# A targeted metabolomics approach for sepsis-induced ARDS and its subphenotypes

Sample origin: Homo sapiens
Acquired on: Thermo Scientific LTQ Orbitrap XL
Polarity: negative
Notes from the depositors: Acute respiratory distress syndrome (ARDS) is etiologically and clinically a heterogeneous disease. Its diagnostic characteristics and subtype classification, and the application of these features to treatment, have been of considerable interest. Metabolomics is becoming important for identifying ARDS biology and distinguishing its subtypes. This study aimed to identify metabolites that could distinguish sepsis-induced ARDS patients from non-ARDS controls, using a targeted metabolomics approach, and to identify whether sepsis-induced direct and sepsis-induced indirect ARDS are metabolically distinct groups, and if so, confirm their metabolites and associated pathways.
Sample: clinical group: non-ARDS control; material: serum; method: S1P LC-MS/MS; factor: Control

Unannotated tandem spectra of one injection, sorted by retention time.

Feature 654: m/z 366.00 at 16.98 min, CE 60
66.05 ... 50
77.34 ... 64
93.57 ... 52
93.59 ... 75
100.00 ... 48
101.60 ... 64
105.84 ... 98
115.54 ... 100
146.23 ... 95
166.92 ... 64
190.99 ... 48
307.12 ... 91
349.17 ... 46

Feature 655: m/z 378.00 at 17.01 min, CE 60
64.98 ... 6
66.05 ... 8
77.34 ... 13
93.58 ... 14
100.00 ... 6
101.60 ... 11
105.83 ... 16
115.53 ... 19
146.22 ... 19
174.96 ... 100
190.98 ... 8
374.32 ... 9

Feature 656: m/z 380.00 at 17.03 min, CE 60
66.05 ... 8
77.34 ... 9
93.59 ... 11
100.00 ... 6
101.61 ... 8
105.83 ... 15
108.03 ... 6
115.53 ... 14
146.23 ... 15
174.96 ... 100
175.96 ... 6
190.99 ... 6
374.34 ... 9

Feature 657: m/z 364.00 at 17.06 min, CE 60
77.33 ... 28
77.34 ... 33
77.35 ... 31
93.56 ... 34
93.58 ... 37
93.59 ... 34
101.60 ... 34
101.63 ... 27
105.81 ... 28
105.83 ... 49
108.03 ... 26
115.50 ... 33
115.53 ... 54
115.55 ... 36
146.18 ... 32
146.21 ... 54
146.24 ... 28
158.98 ... 42
164.93 ... 100
166.92 ... 40
307.12 ... 45
349.17 ... 27

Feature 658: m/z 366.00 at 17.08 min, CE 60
66.05 ... 45
77.33 ... 63
77.34 ... 59
77.35 ... 50
93.56 ... 50
93.58 ... 74
93.59 ... 52
101.60 ... 63
101.62 ... 46
105.81 ... 44
105.83 ... 90
105.85 ... 45
115.51 ... 58
115.53 ... 100
115.55 ... 62
146.19 ... 54
146.22 ... 92
146.25 ... 48
166.92 ... 54
190.97 ... 41
307.12 ... 67
349.17 ... 47

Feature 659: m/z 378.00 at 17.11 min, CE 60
66.05 ... 6
77.34 ... 9
93.58 ... 9
100.00 ... 7
101.63 ... 7
105.83 ... 13
108.03 ... 6
115.53 ... 14
146.22 ... 14
168.99 ... 6
174.96 ... 100
190.97 ... 7
374.31 ... 7

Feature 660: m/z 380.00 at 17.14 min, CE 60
66.05 ... 8
77.33 ... 12
93.57 ... 12
96.88 ... 6
100.00 ... 7
101.59 ... 8
105.82 ... 15
115.52 ... 17
146.21 ... 15
174.96 ... 100
190.97 ... 7
374.30 ... 9

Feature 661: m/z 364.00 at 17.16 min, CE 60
77.33 ... 26
77.33 ... 27
77.34 ... 28
93.57 ... 30
93.58 ... 24
93.59 ... 27
101.59 ... 24
101.61 ... 25
105.82 ... 42
105.83 ... 32
105.84 ... 25
115.52 ... 43
115.53 ... 32
115.54 ... 31
146.18 ... 23
146.20 ... 40
146.22 ... 33
158.98 ... 39
164.93 ... 100
166.92 ... 44
307.12 ... 39
349.17 ... 23

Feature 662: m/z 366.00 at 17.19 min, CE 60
66.05 ... 45
77.34 ... 62
93.57 ... 67
100.00 ... 41
101.61 ... 62
105.82 ... 87
115.52 ... 93
146.20 ... 100
166.92 ... 73
190.96 ... 44
307.12 ... 82
349.17 ... 54

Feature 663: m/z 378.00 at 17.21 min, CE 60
66.05 ... 6
77.32 ... 8
77.33 ... 9
77.34 ... 10
93.55 ... 7
93.57 ... 11
93.58 ... 9
101.59 ... 8
101.62 ... 8
105.81 ... 6
105.82 ... 14
105.84 ... 8
108.03 ... 6
115.49 ... 9
115.52 ... 13
115.54 ... 12
146.18 ... 8
146.20 ... 15
146.23 ... 9
168.99 ... 7
174.96 ... 100
374.28 ... 8

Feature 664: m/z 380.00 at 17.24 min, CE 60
66.05 ... 7
77.35 ... 10
93.57 ... 13
100.00 ... 7
101.59 ... 10
105.82 ... 14
108.03 ... 6
115.53 ... 15
146.21 ... 16
174.96 ... 100
190.97 ... 6
374.29 ... 7

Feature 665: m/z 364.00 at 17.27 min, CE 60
66.05 ... 22
77.33 ... 23
77.34 ... 33
77.35 ... 27
86.46 ... 23
93.58 ... 36
93.59 ... 31
100.00 ... 22
101.60 ... 26
101.62 ... 26
105.83 ... 38
115.51 ... 27
115.53 ... 47
115.55 ... 32
146.19 ... 23
146.22 ... 39
146.24 ... 25
158.98 ... 38
164.93 ... 100
166.92 ... 35
307.12 ... 31
349.17 ... 26
